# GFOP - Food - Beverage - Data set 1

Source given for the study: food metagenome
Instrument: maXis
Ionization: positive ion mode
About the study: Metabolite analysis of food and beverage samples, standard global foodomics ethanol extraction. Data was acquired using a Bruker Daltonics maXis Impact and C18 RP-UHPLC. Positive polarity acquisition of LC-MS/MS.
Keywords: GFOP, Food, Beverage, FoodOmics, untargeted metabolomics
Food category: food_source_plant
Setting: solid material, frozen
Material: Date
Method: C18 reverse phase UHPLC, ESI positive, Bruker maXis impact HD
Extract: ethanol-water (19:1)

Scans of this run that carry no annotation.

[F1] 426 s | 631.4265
317.1794:170 335.1898:999 336.1953:197 353.2011:886 354.2033:186

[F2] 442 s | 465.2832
379.2129:51 465.2832:999

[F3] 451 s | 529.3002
227.2002:999 228.2045:148 290.1131:79 331.1765:84 337.2039:195 353.2702:143 529.2996:716

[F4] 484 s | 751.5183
133.0880:50 247.2042:40 291.2288:84 751.5190:999

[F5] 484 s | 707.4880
133.0874:26 707.4938:999

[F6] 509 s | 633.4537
633.3705:37 633.4570:999

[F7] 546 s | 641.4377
640.4170:53 641.4357:999

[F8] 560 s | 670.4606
667.4229:81 668.4037:59 670.4583:999

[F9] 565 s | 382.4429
135.1166:41 147.1125:88 161.1322:52 201.1601:38 382.4422:999

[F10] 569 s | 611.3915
203.0604:55 588.3817:54 611.3884:999

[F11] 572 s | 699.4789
698.4689:40 698.9710:25 699.4802:999 699.9106:41 699.9787:675

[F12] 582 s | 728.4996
389.2579:28 725.4582:26 728.4965:999

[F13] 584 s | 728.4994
117.0887:29 175.1353:20 728.5006:999

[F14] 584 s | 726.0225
117.0928:122 722.5214:999 723.5265:673

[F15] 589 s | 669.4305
646.4193:88 646.9277:31 667.3975:105 669.4316:999

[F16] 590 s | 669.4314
203.0503:32 575.5207:45 646.4266:63 646.9456:41 667.4072:142 669.4337:999

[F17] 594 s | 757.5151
175.1274:37 184.0734:133 737.4987:29 755.4554:69 757.5191:999

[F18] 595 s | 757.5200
175.1342:19 184.0745:67 186.1257:21 447.2910:23 755.4553:45 757.5193:999

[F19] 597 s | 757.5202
117.0910:13 184.0728:55 215.1466:22 447.2965:12 505.3354:14 563.3821:22 737.5151:14 755.4542:29 757.5190:999

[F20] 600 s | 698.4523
135.1215:22 250.2533:65 262.2544:175 263.2521:40 516.4777:55 603.5401:30 675.4505:41 675.9529:33 698.4529:999

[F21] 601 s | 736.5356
184.0738:10 599.4978:10 736.5358:999

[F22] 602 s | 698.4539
203.0541:76 250.2519:112 262.2526:344 263.2566:112 504.4802:53 516.4615:44 518.4899:54 599.5021:45 675.4540:57 696.5469:57 698.4538:999

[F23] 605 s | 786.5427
184.0749:373 786.5388:999

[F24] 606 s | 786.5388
184.0738:147 203.0534:15 244.1649:16 447.2900:21 786.5407:999

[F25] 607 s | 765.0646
99.0843:54 108.0865:152 115.0757:85 117.0911:185 137.1084:52 157.1258:100 175.1346:84 203.0543:48 233.1741:78 762.5498:999 763.5517:464

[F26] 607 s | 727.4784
704.4769:54 727.4732:999

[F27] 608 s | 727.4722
475.2840:18 704.4727:45 704.9582:18 727.4732:999

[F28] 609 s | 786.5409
157.1046:15 184.0748:88 186.1191:15 203.0480:15 215.1456:12 389.2543:17 505.3296:14 563.3689:12 621.4102:16 679.4567:18 784.5831:12 786.5400:999

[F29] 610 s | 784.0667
117.0911:103 157.1064:117 175.1297:156 184.0731:999 389.2492:108 447.2916:287 563.3878:117

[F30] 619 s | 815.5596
115.0753:11 117.0908:14 175.1327:13 184.0741:21 186.1247:11 337.1028:44 389.2502:14 447.2922:16 505.3409:16 679.4656:12 737.5052:14 795.5428:12 815.5614:999

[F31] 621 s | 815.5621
99.0828:9 117.0904:13 157.1040:14 175.1303:9 184.0776:13 302.2100:10 389.2486:10 447.2947:14 505.3376:11 563.3828:10 621.4219:9 679.4677:11 737.5026:11 815.5616:999

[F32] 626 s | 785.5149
184.0728:122 417.2522:30 762.5085:28 763.0077:25 785.5166:999

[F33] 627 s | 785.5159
184.0735:89 200.1220:24 475.2865:23 476.2856:16 591.3707:30 649.4089:20 707.4515:18 762.5231:33 763.0100:25 785.5141:999

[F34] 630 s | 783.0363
99.0814:356 184.0745:999 707.4752:368 762.5132:898 763.0101:655 763.5211:412

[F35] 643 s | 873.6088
157.1227:24 184.0771:36 621.4216:35 873.6023:999

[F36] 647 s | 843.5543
87.0450:14 200.1239:21 341.1965:14 417.2425:14 475.2909:27 476.2948:17 591.3771:14 592.3795:16 649.4136:16 707.4626:18 708.4623:17 765.5046:25 820.5511:18 843.5577:999

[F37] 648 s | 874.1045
157.1053:19 175.1319:15 184.0709:16 186.1234:17 389.2520:19 447.2913:32 679.4618:20 737.4998:22 872.5900:67 874.1051:999

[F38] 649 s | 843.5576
203.1256:13 417.2416:17 475.2868:17 533.3204:13 591.3631:17 592.3717:11 649.4160:20 707.4691:15 765.4989:14 820.5504:15 821.0515:25 841.0788:17 841.5853:12 843.5568:999

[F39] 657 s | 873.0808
87.0455:22 157.1214:16 200.1208:40 229.1394:16 417.2468:21 475.2933:28 533.3321:32 591.3671:24 592.3766:15 649.4151:22 707.4542:17 870.1061:21 870.6132:17 873.0789:999

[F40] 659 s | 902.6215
115.0737:15 117.0906:26 175.1342:16 186.1230:22 233.1764:15 447.2921:22 505.3415:24 563.3845:17 679.4783:16 902.6258:999

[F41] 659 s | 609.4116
282.3158:90 310.3119:66 520.5816:49 607.5313:68 609.4128:999

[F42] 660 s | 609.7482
280.2585:40 282.3152:68 310.3112:65 447.2994:36 496.3341:42 607.5135:46 609.7471:999

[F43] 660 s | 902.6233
186.1204:17 347.1590:19 389.2538:18 505.3294:27 563.3735:29 621.4213:24 679.4621:18 737.5032:29 795.5658:18 902.6239:999

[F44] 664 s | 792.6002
792.5961:999

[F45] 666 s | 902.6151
87.0461:38 417.2459:27 475.2858:32 533.3341:50 577.5270:27 591.3788:41 603.5288:26 649.4155:42 707.4619:25 900.1209:58 902.6060:999

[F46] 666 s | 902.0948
99.0798:22 200.1260:27 418.2427:21 475.2908:33 533.3262:29 591.3644:34 649.4147:24 707.4563:28 708.4595:24 765.5026:19 899.1212:23 899.6191:18 900.1193:24 902.1005:999

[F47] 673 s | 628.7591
232.1166:28 438.2892:38 625.3108:31 625.3825:32 626.3136:35 628.7601:999

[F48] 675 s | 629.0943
117.0917:36 313.1982:24 380.2405:35 390.2477:22 447.2922:27 564.3815:24 629.0952:999

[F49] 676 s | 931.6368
99.0810:19 157.1211:17 447.3006:22 505.3362:52 533.3280:19 577.5193:102 578.5243:27 603.5361:94 604.5311:56 621.4106:18 679.4560:20 795.5529:28 929.6564:19 931.6389:999

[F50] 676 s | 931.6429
99.0806:22 200.1219:20 417.2422:18 563.3806:22 577.5223:36 578.5278:20 591.3700:27 603.5381:82 621.4152:17 737.5024:16 908.1224:18 928.6368:21 929.6066:27 931.6361:999

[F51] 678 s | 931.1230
200.1216:22 417.2448:29 475.2885:22 533.3246:26 577.5209:59 578.5237:27 591.3661:25 603.5369:64 649.4147:26 765.4998:23 823.5243:22 928.6522:21 929.1522:24 931.1209:999

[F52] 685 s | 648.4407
447.2848:33 563.3817:27 621.4272:27 648.4409:999

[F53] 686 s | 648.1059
117.0902:18 438.2883:17 648.1076:999

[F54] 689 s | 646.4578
389.2515:947 467.3104:999 505.3416:958 563.3787:906 621.4205:947

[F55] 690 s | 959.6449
99.0795:21 117.0920:26 475.2877:27 505.3411:21 577.5209:39 603.5444:84 604.5337:63 605.5546:50 621.4222:21 679.4767:28 707.4516:24 737.5123:25 957.6617:27 959.6412:999

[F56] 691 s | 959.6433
87.0468:19 215.1439:28 389.2537:25 417.2500:24 533.3280:25 591.3603:17 603.5373:65 604.5412:72 605.5449:25 649.4141:18 707.4490:25 881.6007:17 957.1652:17 959.6412:999

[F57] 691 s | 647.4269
563.3785:57 632.0999:79 632.7502:53 647.4229:999

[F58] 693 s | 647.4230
447.2946:48 632.0875:109 647.4232:999

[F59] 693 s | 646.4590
409.2544:619 447.3011:999 467.3004:880

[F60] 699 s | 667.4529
651.7677:56 667.4489:999
